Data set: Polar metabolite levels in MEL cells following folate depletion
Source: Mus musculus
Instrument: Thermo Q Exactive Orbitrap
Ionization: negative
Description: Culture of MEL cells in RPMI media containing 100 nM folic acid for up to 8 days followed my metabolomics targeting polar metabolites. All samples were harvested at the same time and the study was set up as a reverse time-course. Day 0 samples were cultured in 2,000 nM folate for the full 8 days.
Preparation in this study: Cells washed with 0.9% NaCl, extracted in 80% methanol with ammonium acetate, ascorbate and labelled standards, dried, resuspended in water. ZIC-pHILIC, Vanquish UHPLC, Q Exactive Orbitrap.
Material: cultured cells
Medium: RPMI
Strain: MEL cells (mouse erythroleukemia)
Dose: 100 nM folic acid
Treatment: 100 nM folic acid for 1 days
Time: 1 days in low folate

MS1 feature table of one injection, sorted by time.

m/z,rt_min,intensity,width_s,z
540.779,19.63,5.7e4,9,-
322.897,19.63,5.4e4,9,-
344.864,19.63,4.9e4,13,-
105.936,19.63,3.9e4,12,-
300.874,19.63,3.6e4,9,-
570.731,19.65,1.9e5,7,-
222.924,19.65,1.7e5,15,-
166.055,19.65,1.2e5,32,-
440.805,19.65,1.1e5,7,-
692.671,19.65,1.0e5,7,-
610.725,19.65,9.0e4,7,-
269.881,19.65,6.9e4,13,-
490.782,19.65,6.9e4,6,-
306.868,19.65,6.2e4,12,-
404.842,19.65,3.7e4,9,-
304.870,19.68,3.8e5,13,-
216.932,19.68,2.3e5,15,-
504.757,19.68,2.2e5,9,-
384.817,19.68,2.1e5,10,-
244.932,19.68,1.5e5,17,-
116.955,19.68,1.3e5,9,-
548.747,19.68,1.1e5,9,-
426.810,19.68,8.5e4,9,-
626.698,19.68,6.7e4,6,-
506.756,19.68,6.5e4,9,-
708.645,19.68,6.5e4,7,-
572.729,19.68,6.1e4,7,-
364.850,19.68,5.1e4,12,-
152.036,19.68,2.4e4,7,-
161.958,19.70,2.0e5,20,-
586.705,19.70,1.9e5,9,-
404.828,19.70,1.8e5,12,-
180.953,19.70,1.3e5,20,-
158.951,19.70,8.7e4,13,-
522.730,19.70,8.5e4,7,-
202.941,19.70,8.3e4,16,-
588.702,19.70,7.0e4,7,-
456.778,19.70,6.5e4,20,-
642.672,19.70,5.3e4,7,-
74.994,19.70,4.8e4,23,-
726.617,19.70,4.5e4,6,-
520.732,19.72,1.8e5,12,-
564.723,19.72,1.5e5,9,-
194.908,19.72,7.7e4,16,-
238.890,19.72,7.5e4,13,-
724.619,19.72,6.3e4,7,-
846.561,19.72,6.3e4,7,-
360.838,19.72,5.1e4,13,-
686.663,19.72,5.0e4,9,-
198.963,19.72,4.9e4,32,-
862.533,19.72,4.9e4,9,-
566.721,19.72,4.7e4,9,-
504.783,19.72,4.7e4,15,-
173.009,19.72,4.3e4,17,-
864.533,19.72,4.0e4,6,-
325.848,19.72,3.8e4,16,-
442.784,19.75,2.3e5,15,-
602.679,19.75,1.6e5,12,-
282.888,19.75,1.4e5,25,-
117.955,19.75,8.8e4,51,-
382.845,19.75,8.3e4,23,-
604.677,19.75,8.0e4,12,-
444.782,19.75,7.7e4,13,-
702.637,19.75,6.9e4,12,-
658.645,19.75,6.3e4,12,-
341.821,19.75,5.7e4,13,-
360.827,19.75,4.8e4,12,-
117.002,19.75,4.6e4,7,-
320.836,19.75,4.1e4,13,-
115.004,19.75,3.9e4,20,-
104.036,19.75,3.0e4,23,-
580.697,19.77,2.0e5,17,-
285.855,19.77,1.5e5,12,-
298.878,19.77,1.1e5,19,-
620.652,19.77,9.1e4,19,-
582.695,19.77,9.1e4,13,-
238.898,19.77,8.4e4,19,-
203.909,19.77,6.9e4,15,-
740.592,19.77,6.4e4,12,-
758.567,19.77,4.8e4,26,-
484.735,19.77,4.4e4,14,-
358.858,19.77,4.2e4,16,-
420.816,19.77,4.0e4,19,-
278.878,19.77,3.9e4,28,-
269.249,19.77,2.6e4,19,-
618.654,19.80,2.1e5,14,-
422.799,19.80,1.9e5,20,-
520.757,19.80,1.3e5,20,-
718.611,19.80,1.0e5,17,-
202.919,19.80,1.0e5,43,-
538.703,19.80,8.2e4,15,-
318.865,19.80,8.1e4,22,-
236.919,19.80,8.1e4,16,-
380.824,19.80,7.6e4,17,-
82.975,19.80,7.5e4,10,-
720.609,19.80,7.5e4,12,-
756.568,19.80,7.2e4,22,-
224.884,19.80,7.1e4,25,-
878.506,19.80,7.0e4,14,-
280.851,19.80,6.4e4,25,-
376.812,19.80,6.2e4,20,-
680.655,19.80,5.8e4,14,-
374.832,19.80,5.8e4,16,-
682.655,19.80,5.3e4,7,-
316.850,19.80,5.0e4,10,-
742.591,19.80,4.4e4,9,-
161.945,19.80,4.2e4,50,-
324.857,19.80,4.0e4,39,-
157.087,19.80,3.1e4,16,-
460.755,19.82,1.9e5,20,-
536.705,19.82,1.5e5,15,-
636.626,19.82,1.3e5,22,-
98.949,19.82,1.3e5,10,-
116.965,19.82,1.1e5,32,-
116.928,19.82,7.8e4,20,-
818.568,19.82,6.9e4,12,-
856.525,19.82,5.6e4,16,-
119.961,19.82,4.1e4,23,-
638.624,19.82,4.1e4,17,-
310.840,19.82,3.1e4,25,-
284.887,19.82,2.6e4,7,-
133.087,19.82,2.5e4,7,-
596.670,19.85,3.4e5,19,1
99.009,19.85,2.3e5,61,-
558.715,19.85,1.2e5,16,-
160.957,19.85,1.1e5,32,-
734.585,19.85,1.0e5,23,-
696.629,19.85,9.9e4,23,-
736.583,19.85,9.3e4,17,-
554.679,19.85,9.2e4,17,-
256.871,19.85,8.2e4,26,-
620.716,19.85,7.1e4,9,-
154.922,19.85,6.7e4,23,-
179.930,19.85,6.1e4,25,-
194.937,19.85,5.8e4,26,-
676.619,19.85,5.6e4,16,-
560.713,19.85,5.5e4,17,-
598.733,19.85,5.1e4,20,-
858.523,19.85,4.5e4,14,-
518.736,19.85,3.1e4,12,-
235.122,19.85,3.1e4,9,-
266.893,19.85,3.0e4,43,-
109.077,19.85,2.9e4,26,-
217.920,19.85,2.7e4,25,-
254.872,19.87,4.1e5,23,-
636.690,19.87,1.2e5,16,-
360.863,19.87,1.0e5,20,-
774.541,19.87,6.7e4,17,-
674.620,19.87,6.0e4,17,-
796.587,19.87,5.5e4,13,-
896.478,19.87,4.9e4,22,-
660.670,19.87,4.2e4,19,-
198.924,19.87,4.2e4,19,-
295.830,19.87,3.4e4,23,-
200.899,19.87,3.4e4,25,-
232.893,19.87,3.2e4,23,-
636.656,19.87,3.2e4,19,-
172.926,19.89,5.1e5,29,-
458.758,19.89,4.8e5,22,-
634.628,19.89,2.9e5,19,1
218.915,19.89,1.8e5,28,-
242.896,19.89,1.7e5,25,-
552.679,19.89,1.5e5,22,-
141.974,19.89,9.5e4,29,-
362.797,19.89,8.8e4,19,-
500.709,19.89,7.6e4,19,-
834.541,19.89,7.5e4,12,-
392.786,19.89,7.5e4,16,-
478.728,19.89,7.1e4,14,-
418.764,19.89,6.9e4,19,-
910.454,19.89,6.0e4,20,-
690.596,19.89,5.7e4,16,-
401.785,19.89,5.1e4,16,-
912.452,19.89,5.0e4,12,-
600.667,19.89,4.7e4,17,-
894.479,19.89,4.7e4,19,-
585.679,19.89,4.6e4,13,-
252.893,19.89,4.4e4,26,-
390.806,19.89,4.0e4,13,-
654.598,19.89,4.0e4,13,-
754.561,19.89,3.7e4,22,-
394.784,19.89,3.1e4,12,-
156.067,19.89,3.1e4,14,-
138.988,19.89,2.8e4,20,-
165.067,19.89,2.7e4,9,-
478.744,19.89,2.4e4,14,-
144.955,19.89,2.3e4,23,-
398.819,19.92,4.1e5,22,1
536.731,19.92,3.8e5,19,-
612.646,19.92,3.3e5,19,-
177.932,19.92,2.9e5,29,-
650.601,19.92,1.9e5,19,-
574.689,19.92,1.9e5,17,-
196.927,19.92,1.8e5,23,-
614.644,19.92,1.8e5,22,-
538.729,19.92,1.7e5,19,-
114.981,19.92,1.7e5,37,-
378.771,19.92,1.5e5,20,-
674.648,19.92,1.4e5,13,-
340.815,19.92,1.3e5,22,-
